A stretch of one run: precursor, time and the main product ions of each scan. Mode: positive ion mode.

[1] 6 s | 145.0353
strong (>30%): 122.0193
medium (5-30%): 84.9599 121.9663 97.0076 104.0088

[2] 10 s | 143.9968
strong (>30%): 84.9598 122.0192 120.0236
medium (5-30%): 102.9702 97.0077 121.9663
weak (<5%): 120.9808 102.9481

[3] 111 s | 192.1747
strong (>30%): 192.1748
medium (5-30%): 133.0649
weak (<5%): 136.8749 116.0259 61.0842

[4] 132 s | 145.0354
strong (>30%): 122.0192
medium (5-30%): 121.9661 84.9598 97.0075

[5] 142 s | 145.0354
strong (>30%): 122.0192
medium (5-30%): 121.9662 84.9597 97.0077

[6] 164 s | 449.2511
strong (>30%): 449.2511
medium (5-30%): 431.2408
weak (<5%): 86.0962 286.0531 71.9214

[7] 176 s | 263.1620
strong (>30%): 263.1603
medium (5-30%): 70.0653 164.1437 142.0638 61.9885

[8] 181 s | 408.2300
strong (>30%): 408.2336 86.0966
medium (5-30%): 389.2219 392.1342 259.0364 136.0754 290.1848 185.0029 173.8386 233.0534 120.9534

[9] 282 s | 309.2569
strong (>30%): 309.2566
medium (5-30%): 159.1160 230.0055 149.1318 105.9928

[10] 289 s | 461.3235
strong (>30%): 461.3251 75.0265
medium (5-30%): 335.2375 92.0528 317.2276 444.2940 209.1306 227.1430 426.2839 371.9719 360.4440 234.8296 397.8297 353.9215

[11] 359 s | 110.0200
strong (>30%): 87.0041
medium (5-30%): 77.9988 67.0546 96.0094

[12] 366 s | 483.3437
strong (>30%): 483.3440
weak (<5%): 249.1944 71.0871

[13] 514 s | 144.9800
strong (>30%): 121.9661
medium (5-30%): 62.9294 103.9555

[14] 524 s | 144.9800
strong (>30%): 121.9661
medium (5-30%): 62.9294 103.9555

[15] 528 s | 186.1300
strong (>30%): 186.1279 121.9660
medium (5-30%): 122.9645 88.0217
weak (<5%): 117.9229

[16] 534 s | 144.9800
strong (>30%): 121.9661
medium (5-30%): 62.9294 103.9555

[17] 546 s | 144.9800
strong (>30%): 121.9661
medium (5-30%): 62.9295 103.9556

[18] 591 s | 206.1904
strong (>30%): 206.1905 115.9641
medium (5-30%): 133.9745 184.0010 165.9914

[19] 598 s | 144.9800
strong (>30%): 121.9661
medium (5-30%): 62.9294 103.9556
weak (<5%): 144.9820

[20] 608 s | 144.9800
strong (>30%): 121.9661
medium (5-30%): 62.9294 103.9555

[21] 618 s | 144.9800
strong (>30%): 121.9661
medium (5-30%): 62.9294 103.9555 144.9820

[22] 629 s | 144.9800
strong (>30%): 121.9661
medium (5-30%): 62.9295 103.9556
weak (<5%): 144.9825

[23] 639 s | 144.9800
strong (>30%): 121.9661
medium (5-30%): 62.9295 103.9555
weak (<5%): 144.9821

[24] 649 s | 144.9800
strong (>30%): 121.9662
medium (5-30%): 62.9295 103.9556
weak (<5%): 144.9821

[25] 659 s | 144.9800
strong (>30%): 121.9661
medium (5-30%): 62.9294 103.9556
weak (<5%): 144.9823

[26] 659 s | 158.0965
strong (>30%): 158.0966 90.9767
medium (5-30%): 102.0913
weak (<5%): 117.9594 83.9529

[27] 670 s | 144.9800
strong (>30%): 121.9661
medium (5-30%): 62.9294 103.9556

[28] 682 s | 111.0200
strong (>30%): 88.0040 70.0655 74.0738 69.0449 106.0227

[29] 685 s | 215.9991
strong (>30%): 87.9771 173.9885
medium (5-30%): 93.9521

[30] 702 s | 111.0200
strong (>30%): 70.0655 83.0606 69.0450
medium (5-30%): 70.0291

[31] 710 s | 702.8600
strong (>30%): 226.9514 158.9639 90.9766
medium (5-30%): 358.2184
weak (<5%): 428.7321 103.8811 225.7800

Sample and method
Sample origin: Rattus
Mass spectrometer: Q Exactive
Preparation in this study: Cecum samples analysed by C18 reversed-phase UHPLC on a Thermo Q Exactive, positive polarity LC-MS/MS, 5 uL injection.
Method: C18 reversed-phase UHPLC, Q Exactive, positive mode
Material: cecum
Data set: SEED - Rat Cecum
MassIVE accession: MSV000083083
